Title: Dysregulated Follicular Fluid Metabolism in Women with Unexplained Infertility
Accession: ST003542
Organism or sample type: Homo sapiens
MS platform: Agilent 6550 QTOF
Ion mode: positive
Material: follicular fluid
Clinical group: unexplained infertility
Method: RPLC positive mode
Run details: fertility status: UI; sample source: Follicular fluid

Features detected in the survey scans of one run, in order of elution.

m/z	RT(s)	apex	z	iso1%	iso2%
780.5467	760	6.4e3	1	48	-
804.5459	760	4.7e3	-	-	-
908.7434	760	4.4e3	1	47	-
508.5412	760	4.1e3	-	-	-
250.0848	760	3.1e3	-	-	-
480.5107	760	2.6e3	-	-	-
303.3033	760	2.4e3	-	-	-
823.6595	763	1.8e4	-	-	-
856.7114	763	1.1e4	1	49	-
301.1390	763	6.3e3	-	-	-
560.4654	763	5.0e3	1	45	-
413.2633	763	4.6e3	-	-	-
432.2355	763	4.5e3	-	-	-
870.6887	763	3.7e3	-	-	-
466.5308	763	2.9e3	-	-	-
444.2336	763	2.5e3	-	-	-
494.5619	766	9.3e3	1	38	-
355.2815	766	2.9e3	-	-	-
360.9751	766	2.4e3	-	-	-
522.5931	770	1.1e4	1	40	-
842.7128	770	6.9e3	-	-	-
833.7292	770	2.9e3	-	-	-
441.2954	770	2.6e3	-	-	-
868.6035	770	2.2e3	-	-	-
893.6184	773	1.1e4	1	59	-
638.5676	773	4.6e3	-	-	-
576.4646	773	4.1e3	-	-	-
887.6028	773	3.3e3	-	-	-
342.2612	773	2.4e3	-	-	-
818.7072	776	1.6e4	-	-	-
830.7089	776	1.0e4	-	-	-
881.6187	776	4.0e3	-	-	-
858.7378	776	3.5e3	-	-	-
590.4203	776	2.4e3	-	-	-
862.6354	776	2.3e3	-	-	-
895.6310	781	1.2e4	1	56	42
841.7097	781	1.1e4	-	-	-
867.6024	781	3.8e3	-	-	-
889.6147	781	3.5e3	1	63	92
872.7011	781	2.6e3	-	-	-
954.5928	781	2.3e3	-	-	-
163.0377	783	3.1e3	-	-	-
947.5710	783	2.5e3	-	-	-
559.5136	786	3.9e3	-	-	-
819.7117	786	3.7e3	-	-	-
592.4541	786	3.6e3	-	-	-
344.2128	786	2.4e3	-	-	-
283.1731	786	2.3e3	-	-	-
882.6221	786	2.3e3	-	-	-
640.5827	790	5.1e3	-	-	-
351.2042	790	5.0e3	-	-	-
955.5923	790	2.8e3	-	-	-
419.3126	793	1.3e4	-	-	-
953.5860	793	4.0e3	-	-	-
517.4253	793	3.6e3	-	-	-
951.5764	793	3.2e3	-	-	-
286.2140	793	3.2e3	-	-	-
512.4998	797	2.6e3	-	-	-
544.4531	801	1.8e4	-	-	-
843.7226	801	6.1e3	-	-	-
664.5849	801	4.2e3	-	-	-
572.4849	803	1.2e4	-	-	-
509.4999	803	3.9e3	-	-	-
871.6225	803	2.3e3	-	-	-
392.2848	807	5.7e3	-	-	-
641.5859	807	2.2e3	-	-	-
873.6387	811	2.9e3	-	-	-
312.2336	811	2.8e3	-	-	-
958.8708	811	2.2e3	-	-	-
493.4041	818	3.2e3	-	-	-
167.0691	822	4.8e3	-	-	-
976.8178	822	2.1e3	-	-	-
913.7934	825	3.2e3	-	-	-
767.6899	825	2.6e3	-	-	-
954.6675	825	2.6e3	-	-	-
123.0798	825	2.0e3	-	-	-
195.1216	829	2.9e3	-	-	-
626.5686	829	2.5e3	-	-	-
665.4566	833	2.8e3	-	-	-
395.3596	833	2.5e3	-	-	-
338.2278	833	2.1e3	-	-	-
628.5479	836	1.3e4	-	-	-
600.5497	836	4.2e3	-	-	-
662.5672	840	3.0e3	-	-	-
570.4536	840	2.8e3	-	-	-
740.6711	848	1.2e4	-	-	-
768.7018	848	1.1e4	-	-	-
685.6127	848	9.3e3	1	35	-
758.6401	848	5.1e3	-	-	-
978.9337	848	2.4e3	-	-	-
938.8086	848	2.2e3	-	-	-
179.1415	848	2.2e3	-	-	-
629.5511	852	5.3e3	-	-	-
832.7208	852	4.7e3	-	-	-
962.9037	852	3.3e3	-	-	-
781.7056	852	3.2e3	-	-	-
272.2564	852	2.4e3	-	-	-
702.5582	852	2.3e3	-	-	-
810.7483	856	1.8e4	-	-	-
712.6403	856	1.8e4	-	-	-
806.7174	856	6.9e3	-	-	-
792.7015	856	5.0e3	-	-	-
466.3766	856	2.3e3	-	-	-
978.8291	856	2.2e3	-	-	-
965.9218	856	2.2e3	-	-	-
179.1053	856	2.1e3	-	-	-
797.7364	861	8.3e3	-	-	-
795.7209	861	6.3e3	-	-	-
670.5930	861	3.5e3	-	-	-
919.8433	861	3.4e3	-	-	-
453.3980	861	2.8e3	-	-	-
468.3872	861	2.0e3	-	-	-
656.5780	863	1.7e4	-	-	-
782.7170	863	9.0e3	-	-	-
587.5435	863	3.8e3	-	-	-
670.6298	863	3.4e3	-	-	-
885.7563	863	2.2e3	-	-	-
642.5952	868	5.8e3	-	-	-
422.3806	868	4.2e3	-	-	-
895.8403	868	2.8e3	-	-	-
854.7312	868	2.6e3	-	-	-
378.3548	868	2.3e3	-	-	-
662.4776	868	2.3e3	-	-	-
837.7676	873	1.4e4	-	-	-
865.7986	873	1.1e4	-	-	-
809.7366	873	8.1e3	-	-	-
327.2041	873	5.8e3	-	-	-
950.9025	873	3.3e3	-	-	-
798.7381	873	2.9e3	-	-	-
179.0706	873	2.9e3	-	-	-
658.5866	873	2.5e3	-	-	-
658.5141	873	2.4e3	-	-	-
713.6434	876	8.4e3	-	-	-
766.6863	876	4.7e3	-	-	-
510.4329	876	3.5e3	-	-	-
698.6229	876	3.5e3	-	-	-
793.7050	876	2.9e3	-	-	-
866.7364	876	2.9e3	-	-	-
990.9344	876	2.4e3	-	-	-
598.5359	876	2.1e3	-	-	-
113.1316	876	2.0e3	-	-	-
769.7052	881	5.8e3	1	39	-
447.3435	881	3.5e3	-	-	-
607.3869	881	2.7e3	-	-	-
243.1728	881	2.7e3	-	-	-
284.2048	884	5.0e3	-	-	-
942.8291	884	3.1e3	-	-	-
127.0229	884	2.1e3	-	-	-
164.9287	884	2.0e3	-	-	-
352.3183	884	1.9e3	-	-	-
754.6859	889	3.8e3	-	-	-
726.6520	889	3.3e3	-	-	-
438.3456	889	2.8e3	-	-	-
921.8585	889	2.4e3	-	-	-
868.8137	889	2.3e3	-	-	-
429.3157	889	2.1e3	-	-	-
974.7977	889	1.9e3	-	-	-
811.7514	892	9.4e3	1	37	-
657.5813	892	7.6e3	-	-	-
783.7204	892	4.9e3	-	-	-
217.1035	892	2.8e3	-	-	-
778.6860	892	2.4e3	-	-	-
113.0586	892	2.0e3	-	-	-
397.1812	892	2.0e3	-	-	-
486.3739	892	1.9e3	-	-	-
328.2287	897	5.6e3	-	-	-
568.5698	897	4.0e3	-	-	-
239.1474	897	3.8e3	-	-	-
261.1300	897	3.4e3	-	-	-
283.2797	897	3.2e3	-	-	-
614.5308	897	2.0e3	-	-	-
702.5256	897	1.9e3	-	-	-
546.3955	900	3.9e3	-	-	-
864.7208	900	2.3e3	-	-	-
976.8125	900	2.1e3	-	-	-
355.2814	900	2.1e3	-	-	-
648.4618	900	2.0e3	-	-	-
310.3082	905	1.7e4	-	-	-
715.5868	905	3.2e3	-	-	-
714.6457	905	3.2e3	-	-	-
766.5676	905	1.8e3	-	-	-
467.4088	905	1.8e3	-	-	-
111.0800	909	2.2e3	-	-	-
530.4007	909	1.9e3	-	-	-
956.8402	917	2.0e3	-	-	-
308.2049	917	1.8e3	-	-	-
235.1313	922	5.2e3	-	-	-
179.1416	922	2.2e3	-	-	-
257.1880	925	3.6e3	-	-	-
822.4623	930	2.5e3	-	-	-
958.8708	930	2.3e3	-	-	-
598.5360	930	2.0e3	-	-	-
343.2578	930	2.0e3	-	-	-
688.5098	930	2.0e3	-	-	-
474.2843	930	1.9e3	-	-	-
512.4120	933	2.7e3	-	-	-
634.4472	933	2.6e3	-	-	-
179.1059	933	2.3e3	-	-	-
923.8761	933	1.9e3	-	-	-
297.1938	938	6.0e3	-	-	-
